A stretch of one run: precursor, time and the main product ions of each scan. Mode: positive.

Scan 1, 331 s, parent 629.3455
    (177.0878 100.0)
    (207.0983 87.5)
    (253.1400 5.2)
    (283.1505 37.7)
    (301.1609 5.3)

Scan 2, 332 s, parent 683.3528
    (337.1584 100.0)
    (338.1610 8.4)
    (369.1844 20.4)
    (683.3527 16.7)

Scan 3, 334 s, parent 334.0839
    (158.9735 8.7)
    (252.0301 7.2)
    (270.0416 59.2)
    (288.0521 66.5)
    (289.0546 5.8)
    (293.0574 100.0)
    (293.9922 8.1)
    (294.0602 8.9)
    (311.0680 23.4)
    (334.0833 34.1)

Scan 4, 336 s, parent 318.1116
    (60.0445 7.7)
    (236.0573 4.2)
    (254.0690 12.4)
    (272.0799 100.0)
    (273.0831 7.1)
    (277.0852 5.8)
    (290.0904 30.9)
    (295.0956 27.9)
    (318.1115 6.2)

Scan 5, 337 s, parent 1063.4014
    (392.0652 18.4)
    (419.1742 100.0)
    (420.1771 11.3)
    (448.1275 18.0)

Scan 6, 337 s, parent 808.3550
    (336.0031 13.3)
    (345.0158 5.1)
    (392.0654 100.0)
    (393.0681 12.7)
    (406.0937 8.9)
    (419.1743 5.0)
    (448.1279 87.0)
    (449.1310 13.8)
    (611.2517 17.4)
    (612.2547 4.7)

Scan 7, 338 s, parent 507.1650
    (336.0031 18.8)
    (345.0156 8.0)
    (374.0559 4.2)
    (392.0654 100.0)
    (393.0681 10.1)
    (448.1280 74.6)
    (449.1315 10.2)
    (465.2112 4.8)

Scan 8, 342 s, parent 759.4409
    (177.0518 20.1)
    (229.1557 4.6)
    (245.1506 25.6)
    (383.2182 12.8)
    (399.2129 100.0)
    (400.2162 13.9)

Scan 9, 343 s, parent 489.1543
    (278.9814 4.3)
    (336.0027 23.8)
    (345.0154 10.7)
    (350.0544 4.5)
    (374.0547 5.9)
    (392.0648 100.0)
    (393.0677 11.4)
    (448.1273 73.0)
    (449.1304 10.8)

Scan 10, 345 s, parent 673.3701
    (177.0878 100.0)
    (207.0983 86.7)
    (253.1400 5.0)
    (283.1505 33.8)
    (301.1609 4.4)

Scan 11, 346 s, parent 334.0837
    (158.9735 11.2)
    (252.0301 6.7)
    (270.0417 68.7)
    (288.0521 73.6)
    (289.0547 6.6)
    (293.0575 100.0)
    (293.9927 8.0)
    (294.0604 10.1)
    (311.0680 24.8)
    (334.0822 46.9)

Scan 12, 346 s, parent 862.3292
    (119.0853 8.9)
    (311.0441 17.1)
    (336.0031 15.6)
    (345.0157 5.8)
    (374.0546 4.3)
    (392.0653 100.0)
    (393.0681 8.3)
    (448.1278 75.5)
    (449.1310 7.8)

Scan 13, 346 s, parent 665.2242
    (119.0853 74.8)
    (212.9714 18.3)
    (230.9819 23.6)
    (270.0416 12.6)
    (288.0522 15.1)
    (311.0441 100.0)
    (312.0494 15.6)
    (325.0595 14.5)
    (337.0597 13.7)
    (353.0539 12.5)

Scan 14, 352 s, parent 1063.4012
    (392.0652 19.7)
    (419.1742 100.0)
    (420.1771 10.6)
    (448.1274 17.5)

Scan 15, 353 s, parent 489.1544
    (336.0028 20.9)
    (345.0154 9.9)
    (350.0545 4.2)
    (374.0548 5.4)
    (392.0650 100.0)
    (393.0679 11.4)
    (448.1274 76.3)
    (449.1306 11.2)

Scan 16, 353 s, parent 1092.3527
    (336.0030 18.5)
    (345.0156 7.7)
    (374.0549 4.8)
    (392.0652 100.0)
    (393.0681 10.0)
    (448.1277 83.3)
    (449.1307 10.0)

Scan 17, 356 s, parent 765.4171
    (212.9713 30.2)
    (230.9819 37.6)
    (286.0603 48.8)
    (287.0428 17.1)
    (311.0678 53.0)
    (312.0758 66.9)
    (392.0653 100.0)
    (448.1278 74.3)
    (507.2628 18.2)
    (568.3152 49.1)

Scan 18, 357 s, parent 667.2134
    (60.0445 8.2)
    (163.0236 15.2)
    (318.2991 7.9)
    (336.0033 14.9)
    (392.0654 100.0)
    (393.0681 11.2)
    (448.1280 93.0)
    (449.1314 12.5)
    (451.1148 15.1)
    (595.2464 10.8)

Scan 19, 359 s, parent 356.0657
    (212.9714 15.4)
    (226.9507 25.5)
    (230.9821 8.1)
    (235.9871 17.4)
    (240.9662 21.7)
    (253.9978 100.0)
    (272.0084 64.1)
    (295.0239 11.8)
    (328.0706 86.4)
    (329.0734 7.7)

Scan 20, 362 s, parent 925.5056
    (461.1918 4.6)
    (469.2906 8.6)
    (485.2859 11.8)
    (486.2892 14.6)
    (487.3014 100.0)
    (488.3048 12.9)

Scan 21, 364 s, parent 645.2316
    (336.0031 16.1)
    (345.0156 6.8)
    (374.0546 4.5)
    (392.0652 100.0)
    (393.0678 10.5)
    (448.1277 86.6)
    (449.1308 10.5)

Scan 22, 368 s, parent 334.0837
    (158.9735 8.8)
    (252.0301 7.1)
    (270.0416 65.9)
    (271.0441 5.3)
    (288.0521 75.9)
    (289.0548 6.5)
    (293.0574 100.0)
    (294.0603 9.8)
    (311.0680 23.9)
    (334.0836 43.2)

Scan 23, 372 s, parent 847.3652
    (201.1631 7.1)
    (336.0031 14.0)
    (345.0161 6.6)
    (392.0652 100.0)
    (393.0685 12.6)
    (432.0959 13.5)
    (448.1278 67.7)
    (449.1321 13.4)
    (476.1225 16.7)
    (606.2378 6.5)

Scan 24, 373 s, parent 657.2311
    (336.0033 13.1)
    (345.0157 5.4)
    (392.0654 100.0)
    (393.0684 9.4)
    (448.1279 79.3)
    (449.1310 9.5)

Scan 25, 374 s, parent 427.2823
    (81.0697 17.2)
    (95.0853 27.6)
    (107.0852 20.0)
    (109.1009 19.5)
    (213.1269 26.5)
    (269.1891 17.8)
    (349.2516 82.1)
    (367.2620 100.0)
    (409.2718 52.2)
    (427.2861 55.2)

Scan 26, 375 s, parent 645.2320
    (336.0029 17.7)
    (345.0156 7.0)
    (374.0547 5.5)
    (392.0652 100.0)
    (393.0684 10.8)
    (448.1277 66.9)
    (449.1312 8.2)

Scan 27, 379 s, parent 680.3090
    (364.0708 13.4)
    (412.1554 37.2)
    (421.1407 13.8)
    (438.1428 15.9)
    (465.1306 100.0)
    (466.1335 13.7)
    (609.2595 48.1)
    (610.2622 13.5)
    (637.2911 14.5)
    (680.3076 15.3)

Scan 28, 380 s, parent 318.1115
    (60.0445 7.1)
    (254.0689 11.0)
    (272.0799 100.0)
    (273.0834 6.2)
    (277.0853 6.7)
    (290.0904 29.4)
    (295.0957 30.5)
    (318.1129 6.8)

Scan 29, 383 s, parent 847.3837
    (163.0361 9.9)
    (271.1662 37.5)
    (336.0033 6.3)
    (392.0652 39.0)
    (411.2129 100.0)
    (412.2162 12.9)
    (432.0966 5.1)
    (448.1279 32.9)
    (449.1321 5.5)
    (476.1232 7.3)

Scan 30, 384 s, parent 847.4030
    (163.0362 8.3)
    (271.1662 35.3)
    (336.0029 7.9)
    (392.0651 53.0)
    (411.2128 100.0)
    (412.2161 14.3)
    (432.0963 7.6)
    (448.1277 47.1)
    (449.1312 8.6)
    (476.1224 11.7)

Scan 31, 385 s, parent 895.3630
    (296.0646 100.0)
    (297.0695 10.9)
    (459.1765 28.2)
    (460.1795 4.0)

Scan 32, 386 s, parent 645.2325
    (336.0030 17.6)
    (345.0146 5.0)
    (374.0535 4.7)
    (392.0652 100.0)
    (393.0675 8.8)
    (448.1277 68.0)
    (449.1306 7.4)

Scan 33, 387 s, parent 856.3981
    (210.0368 18.7)
    (296.0646 100.0)
    (297.0695 11.7)
    (420.2133 24.5)
    (459.1765 45.9)
    (460.1804 7.5)

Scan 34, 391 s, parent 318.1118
    (60.0445 4.0)
    (236.0574 4.0)
    (254.0691 11.0)
    (272.0799 100.0)
    (273.0834 6.0)
    (277.0854 6.5)
    (290.0904 30.7)
    (295.0956 32.7)
    (313.1065 4.7)
    (318.1123 8.2)

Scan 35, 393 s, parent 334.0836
    (158.9735 9.9)
    (252.0302 7.9)
    (270.0415 68.9)
    (271.0448 5.2)
    (288.0520 75.0)
    (289.0547 6.5)
    (293.0573 100.0)
    (294.0606 9.6)
    (311.0680 24.4)
    (334.0837 41.3)

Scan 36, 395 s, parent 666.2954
    (392.0641 11.4)
    (398.1405 12.3)
    (407.1248 15.7)
    (412.1561 23.5)
    (424.1282 17.7)
    (451.1148 100.0)
    (452.1182 15.3)
    (595.2441 58.9)
    (623.2742 15.6)
    (666.2945 17.9)

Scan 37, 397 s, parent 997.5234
    (177.0880 14.0)
    (207.0983 13.6)
    (261.1064 15.8)
    (337.1584 41.1)
    (413.2108 18.2)
    (651.3273 100.0)
    (652.3292 14.9)
    (683.3528 54.5)
    (684.3550 8.2)
    (997.5215 24.4)

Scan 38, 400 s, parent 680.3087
    (364.0711 13.0)
    (412.1559 33.2)
    (421.1410 13.2)
    (438.1425 17.7)
    (440.1887 11.3)
    (465.1305 100.0)
    (466.1328 13.3)
    (609.2595 49.1)
    (637.2910 16.7)
    (680.3079 17.1)

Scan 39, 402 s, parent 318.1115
    (236.0579 4.2)
    (254.0690 12.2)
    (272.0799 100.0)
    (273.0833 6.2)
    (277.0851 6.7)
    (290.0904 29.6)
    (295.0956 33.9)
    (313.1060 4.8)
    (318.1113 8.2)

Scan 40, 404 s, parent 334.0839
    (158.9735 11.0)
    (176.9841 5.5)
    (252.0301 8.0)
    (270.0417 68.4)
    (288.0522 77.1)
    (289.0548 6.9)
    (293.0575 100.0)
    (294.0605 9.5)
    (311.0680 25.5)
    (334.0839 40.6)

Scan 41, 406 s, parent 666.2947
    (398.1399 12.6)
    (407.1241 14.1)
    (412.1559 23.1)
    (424.1276 20.8)
    (451.1147 100.0)
    (452.1177 11.1)
    (595.2448 63.2)
    (596.2464 12.0)
    (623.2756 23.3)
    (666.2939 23.2)

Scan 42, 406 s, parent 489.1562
    (336.0029 21.6)
    (345.0155 10.1)
    (374.0546 6.1)
    (392.0652 100.0)
    (393.0681 12.6)
    (448.1277 51.7)
    (449.1310 7.9)

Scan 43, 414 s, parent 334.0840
    (158.9736 11.2)
    (176.9839 5.6)
    (252.0301 7.7)
    (270.0417 71.5)
    (288.0522 83.2)
    (289.0550 6.8)
    (293.0575 100.0)
    (294.0606 9.7)
    (311.0680 26.3)
    (334.0837 43.8)

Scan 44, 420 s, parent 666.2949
    (398.1395 14.0)
    (407.1245 14.7)
    (412.1561 25.5)
    (424.1275 23.6)
    (451.1147 100.0)
    (452.1176 11.9)
    (595.2446 72.5)
    (596.2473 14.6)
    (623.2758 22.1)
    (666.2933 29.0)

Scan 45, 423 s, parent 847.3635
    (201.1633 11.1)
    (336.0028 15.3)
    (345.0165 7.4)
    (392.0651 100.0)
    (393.0680 12.4)
    (432.0961 17.3)
    (448.1277 75.0)
    (449.1322 13.6)
    (476.1228 19.1)
    (606.2357 8.3)

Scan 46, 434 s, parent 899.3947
    (364.0706 11.7)
    (412.1557 36.4)
    (421.1408 12.1)
    (438.1431 22.9)
    (440.1886 11.2)
    (465.1306 100.0)
    (609.2595 84.6)
    (610.2622 17.6)
    (637.2906 28.6)
    (680.3091 49.0)

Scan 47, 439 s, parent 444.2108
    (69.0698 3.5)
    (285.2688 3.9)
    (286.2717 3.0)
    (342.3263 4.8)
    (343.3294 7.0)
    (400.1846 62.0)
    (401.1881 10.3)
    (409.2917 5.8)
    (444.2108 100.0)

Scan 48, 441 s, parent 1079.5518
    (412.1555 26.7)
    (438.1425 16.5)
    (440.1879 9.4)
    (465.1305 66.5)
    (466.1345 9.6)
    (609.2595 93.2)
    (610.2625 19.2)
    (637.2915 27.3)
    (680.3086 100.0)
    (681.3119 25.5)

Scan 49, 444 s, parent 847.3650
    (201.1633 10.1)
    (336.0031 14.6)
    (345.0161 6.5)
    (392.0652 100.0)
    (393.0679 10.8)
    (432.0963 15.4)
    (448.1277 74.1)
    (449.1320 12.3)
    (476.1227 21.0)
    (606.2368 8.4)

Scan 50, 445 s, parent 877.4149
    (364.0703 34.4)
    (392.0651 92.5)
    (412.1535 29.2)
    (438.1435 78.7)
    (448.1277 80.9)
    (465.1306 100.0)
    (483.2049 27.3)
    (609.2596 80.1)
    (662.2994 42.2)
    (680.3090 78.9)

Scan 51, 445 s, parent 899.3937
    (412.1559 40.6)
    (421.1406 12.9)
    (438.1438 21.2)
    (440.1878 13.0)
    (465.1306 100.0)
    (466.1332 14.2)
    (609.2595 88.4)
    (610.2631 21.0)
    (637.2911 26.9)
    (680.3085 58.9)

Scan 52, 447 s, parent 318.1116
    (60.0445 6.1)
    (254.0685 13.3)
    (272.0799 100.0)
    (273.0840 7.2)
    (277.0867 8.5)
    (278.1746 6.5)
    (290.0905 32.1)
    (295.0957 39.5)
    (313.1076 5.3)
    (318.1136 12.1)

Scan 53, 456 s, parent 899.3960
    (412.1557 39.5)
    (421.1408 12.6)
    (438.1429 24.6)
    (440.1870 14.4)
    (465.1306 99.3)
    (609.2596 100.0)
    (610.2622 20.4)
    (637.2915 30.5)
    (680.3090 68.1)
    (681.3113 14.6)

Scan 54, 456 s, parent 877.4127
    (364.0709 26.7)
    (392.0650 79.2)
    (412.1556 29.1)
    (438.1432 76.5)
    (448.1276 83.0)
    (465.1309 100.0)
    (483.2058 28.2)
    (609.2596 72.5)
    (662.2995 41.7)
    (680.3091 87.6)

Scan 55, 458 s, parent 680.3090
    (364.0707 14.7)
    (412.1557 37.5)
    (421.1406 13.9)
    (438.1431 22.8)
    (465.1306 100.0)
    (466.1331 13.2)
    (609.2596 73.0)
    (610.2629 15.6)
    (637.2907 22.4)
    (680.3085 30.1)

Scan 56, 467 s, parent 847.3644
    (201.1631 4.4)
    (336.0029 14.6)
    (345.0158 5.9)
    (350.0544 4.6)
    (392.0651 100.0)
    (393.0679 11.8)
    (432.0960 9.6)
    (448.1276 81.4)
    (449.1317 13.9)
    (476.1225 15.9)

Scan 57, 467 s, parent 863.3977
    (378.0493 70.5)
    (392.0648 68.0)
    (424.1275 71.5)
    (434.1116 86.1)
    (438.1425 48.2)
    (448.1271 64.3)
    (451.1153 100.0)
    (465.1307 62.3)
    (595.2444 69.2)
    (666.2932 94.0)

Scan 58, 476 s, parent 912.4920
    (410.1395 27.1)
    (412.1562 100.0)
    (430.1673 27.7)
    (484.2130 97.2)
    (501.2169 33.2)
    (502.2244 58.5)
    (525.2400 30.8)
    (697.3093 23.2)
    (841.4409 44.9)
    (912.4904 55.6)

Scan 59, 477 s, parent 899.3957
    (412.1558 37.0)
    (421.1411 12.5)
    (438.1441 23.0)
    (465.1306 93.7)
    (609.2595 100.0)
    (610.2619 23.9)
    (637.2912 27.1)
    (680.3088 64.1)
    (681.3114 17.6)
    (899.3911 13.4)

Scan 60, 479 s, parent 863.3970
    (378.0499 68.4)
    (392.0644 78.9)
    (424.1281 79.4)
    (434.1116 82.0)
    (438.1443 49.3)
    (448.1275 51.0)
    (451.1146 94.7)
    (465.1297 59.8)
    (595.2447 92.0)
    (666.2932 100.0)

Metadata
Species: Alternaria
Instrument: Q Exactive
Study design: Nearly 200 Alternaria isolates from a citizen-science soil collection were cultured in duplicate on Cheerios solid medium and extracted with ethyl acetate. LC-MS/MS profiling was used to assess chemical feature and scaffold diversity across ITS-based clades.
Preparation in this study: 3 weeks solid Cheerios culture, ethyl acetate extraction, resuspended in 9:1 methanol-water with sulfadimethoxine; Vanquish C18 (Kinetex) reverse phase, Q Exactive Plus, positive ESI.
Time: 3 weeks
Method: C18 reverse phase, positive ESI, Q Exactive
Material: fungal culture extract
Extract: ethyl acetate
Dataset: Chemical and Genetic Fungal Diversity
Repository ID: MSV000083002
